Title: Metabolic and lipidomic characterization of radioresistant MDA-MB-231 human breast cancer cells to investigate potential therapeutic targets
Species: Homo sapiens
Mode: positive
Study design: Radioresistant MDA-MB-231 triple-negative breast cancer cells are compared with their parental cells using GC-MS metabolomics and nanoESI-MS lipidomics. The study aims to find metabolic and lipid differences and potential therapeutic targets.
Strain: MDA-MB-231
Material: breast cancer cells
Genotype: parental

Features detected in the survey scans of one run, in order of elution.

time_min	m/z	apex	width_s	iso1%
0.84	808.6	2.4e4	3	-
0.84	1019.7	2.0e4	8	75
0.84	593.6	1.8e4	5	-
0.84	944.3	1.8e4	2	-
0.84	590.9	1.7e4	5	-
0.84	832.3	2.2e4	4	-
0.84	774.3	2.1e4	2	-
0.84	813.4	1.8e4	5	-
0.84	811.3	2.0e4	10	-
0.84	828.8	1.7e4	2	-
0.85	808.6	3.6e4	3	-
0.85	817.5	2.9e4	14	-
0.85	508.7	2.6e4	5	-
0.85	895.2	2.4e4	7	-
0.85	615.2	1.7e4	3	-
0.85	986.6	1.7e4	4	-
0.85	1032.1	1.6e4	2	-
0.85	762.5	3.3e4	9	-
0.85	1039.8	2.0e4	2	-
0.85	1087.4	1.9e4	4	-
0.85	1055.7	1.8e4	3	-
0.85	632.8	2.1e4	2	-
0.85	1008.3	1.9e4	6	-
0.85	814.5	2.5e4	4	-
0.85	748.3	2.3e4	7	59
0.85	748.5	2.2e4	8	62
0.85	944.0	1.9e4	8	-
0.85	622.9	1.7e4	7	-
0.85	612.4	1.7e4	2	-
0.85	804.7	3.4e4	4	-
0.85	816.7	3.0e4	2	-
0.85	758.1	3.0e4	2	-
0.85	1014.1	2.7e4	5	-
0.85	810.7	2.3e4	3	55
0.85	830.5	1.8e4	1	-
0.85	825.9	1.7e4	2	-
0.86	720.9	2.7e4	4	-
0.86	610.7	2.5e4	2	-
0.86	579.6	2.3e4	7	-
0.86	794.5	2.1e4	3	-
0.86	1033.8	2.0e4	3	-
0.86	835.5	1.7e4	6	-
0.86	748.9	1.8e4	2	-
0.86	562.7	3.4e4	0	-
0.86	783.5	3.3e4	4	-
0.86	782.5	3.0e4	2	-
0.86	810.5	2.9e4	6	-
0.86	795.8	2.4e4	4	-
0.86	685.1	2.3e4	9	-
0.86	822.3	1.9e4	7	-
0.86	1041.5	1.8e4	3	-
0.86	585.5	1.7e4	2	-
0.86	1071.9	1.7e4	3	-
0.87	896.3	3.1e4	7	-
0.87	718.5	2.9e4	4	-
0.87	985.5	2.8e4	6	-
0.87	810.5	2.8e4	9	-
0.87	785.4	2.4e4	0	-
0.87	576.7	2.4e4	11	-
0.87	703.4	2.2e4	8	-
0.87	627.1	1.9e4	9	-
0.87	776.0	1.9e4	12	-
0.87	480.6	1.9e4	3	-
0.87	684.8	1.9e4	5	-
0.87	616.9	1.8e4	10	61
0.87	782.1	1.7e4	1	-
0.87	594.1	2.5e4	8	-
0.87	1034.5	2.1e4	4	-
0.87	626.1	2.1e4	5	-
0.87	532.5	1.9e4	2	-
0.87	688.2	1.6e4	5	-
0.87	815.2	2.3e4	19	-
0.87	770.5	1.9e4	3	-
0.87	616.8	1.7e4	7	-
0.87	1042.0	1.7e4	10	-
0.87	848.6	1.6e4	6	-
0.87	746.6	3.5e4	7	65
0.87	783.9	2.2e4	4	-
0.87	537.2	2.0e4	7	-
0.87	805.4	1.8e4	2	-
0.87	1054.3	1.8e4	1	-
0.87	598.6	1.8e4	7	-
0.87	687.9	1.7e4	4	-
0.87	1129.8	2.5e4	1	-
0.87	1033.5	2.4e4	2	-
0.87	687.2	2.2e4	8	-
0.87	1040.7	2.2e4	8	-
0.87	575.5	1.8e4	3	-
0.88	532.2	3.1e4	6	-
0.88	686.1	2.3e4	5	-
0.88	823.2	2.0e4	4	-
0.88	793.7	1.7e4	1	-
0.88	1156.6	1.7e4	3	-
0.88	593.1	2.3e4	4	-
0.88	822.1	2.0e4	14	-
0.88	752.4	2.0e4	2	-
0.88	523.4	1.8e4	1	-
0.88	780.5	1.7e4	9	-
0.88	1036.7	2.8e4	2	64
0.88	782.3	2.3e4	2	-
